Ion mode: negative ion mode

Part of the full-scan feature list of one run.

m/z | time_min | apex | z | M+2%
161.895 | 0.15 | 3.8e1 | - | -
246.933 | 0.22 | 2.6e1 | - | -
246.936 | 0.29 | 3.4e1 | - | -
306.785 | 0.32 | 2.9e1 | - | -
164.894 | 0.34 | 4.6e1 | - | -
156.892 | 0.39 | 2.8e1 | - | -
146.898 | 0.39 | 2.6e1 | - | -
250.940 | 0.43 | 2.9e1 | - | -
304.786 | 0.49 | 2.6e1 | - | -
248.940 | 0.61 | 3.9e1 | - | -
146.899 | 0.61 | 2.6e1 | - | -
174.954 | 0.70 | 2.2e2 | - | -
248.938 | 0.73 | 3.6e1 | - | -
128.958 | 0.77 | 6.8e2 | - | -
296.880 | 0.77 | 5.8e2 | - | -
700.712 | 0.77 | 2.3e2 | - | -
503.158 | 0.82 | 1.7e3 | - | -
341.104 | 0.82 | 1.2e3 | - | -
342.112 | 0.82 | 2.4e2 | - | -
333.057 | 0.83 | 5.9e2 | - | -
541.134 | 0.83 | 3.0e2 | - | -
242.080 | 0.85 | 7.7e1 | - | -
195.049 | 0.87 | 2.5e2 | - | -
415.140 | 0.88 | 1.5e3 | - | -
577.196 | 0.88 | 3.2e2 | - | -
665.211 | 0.92 | 1.4e4 | 1 | -
711.220 | 0.92 | 1.5e3 | - | -
701.192 | 0.92 | 1.0e3 | 1 | 38
811.106 | 0.92 | 3.1e2 | 1 | -
827.268 | 0.92 | 2.9e2 | - | -
793.094 | 0.92 | 2.4e2 | - | -
791.094 | 0.92 | 2.1e2 | - | -
503.158 | 0.94 | 2.6e3 | 1 | 4
342.111 | 0.94 | 1.2e3 | - | -
736.137 | 0.94 | 9.9e2 | 1 | 11
1103.267 | 0.94 | 8.3e2 | - | -
387.114 | 0.94 | 4.9e2 | 1 | -
845.277 | 0.94 | 4.8e2 | 1 | -
549.167 | 0.94 | 3.5e2 | - | -
343.120 | 0.94 | 3.3e2 | - | -
179.054 | 0.94 | 2.5e2 | - | -
734.147 | 0.94 | 1.6e2 | - | -
764.187 | 0.94 | 1.2e2 | - | -
101.025 | 0.94 | 9.2e1 | - | -
113.025 | 0.94 | 9.2e1 | - | -
468.992 | 0.94 | 8.4e1 | - | -
161.044 | 0.94 | 8.1e1 | - | -
482.999 | 0.94 | 7.1e1 | - | -
470.994 | 0.94 | 3.7e1 | - | -
739.142 | 0.95 | 6.2e2 | 1 | 43
487.000 | 0.95 | 2.2e2 | - | -
485.001 | 0.95 | 1.7e2 | - | -
484.001 | 0.95 | 1.6e2 | - | -
480.999 | 0.95 | 1.2e2 | - | -
805.092 | 0.95 | 8.5e1 | - | -
489.000 | 0.95 | 8.5e1 | - | -
831.069 | 0.95 | 5.5e1 | - | -
864.022 | 0.95 | 4.3e1 | - | -
462.988 | 0.95 | 3.8e1 | - | -
790.085 | 0.97 | 8.2e1 | - | -
797.070 | 0.97 | 4.5e1 | - | -
573.039 | 0.97 | 2.9e1 | - | -
397.028 | 0.99 | 1.7e2 | 1 | 44
443.031 | 0.99 | 3.7e1 | - | -
376.039 | 1.00 | 3.1e2 | - | -
392.049 | 1.00 | 7.7e1 | - | -
122.969 | 1.00 | 6.9e1 | - | -
863.019 | 1.00 | 3.1e1 | - | -
721.130 | 1.02 | 1.0e2 | 1 | 50
763.175 | 1.02 | 5.6e1 | - | -
807.097 | 1.02 | 3.0e1 | - | -
718.128 | 1.04 | 5.1e1 | - | -
161.893 | 1.11 | 4.7e1 | - | -
559.076 | 1.11 | 4.6e1 | - | -
158.893 | 1.11 | 3.5e1 | - | -
503.160 | 1.12 | 4.6e2 | 1 | -
392.053 | 1.12 | 5.7e1 | - | -
559.085 | 1.12 | 4.3e1 | - | -
306.785 | 1.16 | 2.7e1 | - | -
146.899 | 1.17 | 3.5e1 | - | -
156.895 | 1.24 | 4.8e1 | - | -
159.893 | 1.26 | 5.3e1 | - | -
160.892 | 1.28 | 6.3e1 | - | -
162.893 | 1.29 | 7.7e1 | - | -
392.051 | 1.31 | 4.8e2 | - | -
394.055 | 1.31 | 4.3e1 | - | -
388.034 | 1.31 | 3.8e1 | - | -
391.057 | 1.33 | 5.5e2 | - | -
447.971 | 1.33 | 7.3e1 | - | -
519.929 | 1.33 | 2.7e1 | - | -
250.943 | 1.36 | 3.8e1 | - | -
248.937 | 1.41 | 3.7e1 | - | -
437.047 | 1.45 | 1.7e3 | - | -
438.039 | 1.45 | 1.7e3 | 1 | -
491.959 | 1.45 | 2.0e2 | - | -
452.034 | 1.45 | 1.1e2 | - | -
641.885 | 1.45 | 5.1e1 | - | -
156.892 | 1.48 | 4.2e1 | - | -
434.025 | 1.51 | 1.6e2 | - | -
164.893 | 1.58 | 4.4e1 | - | -
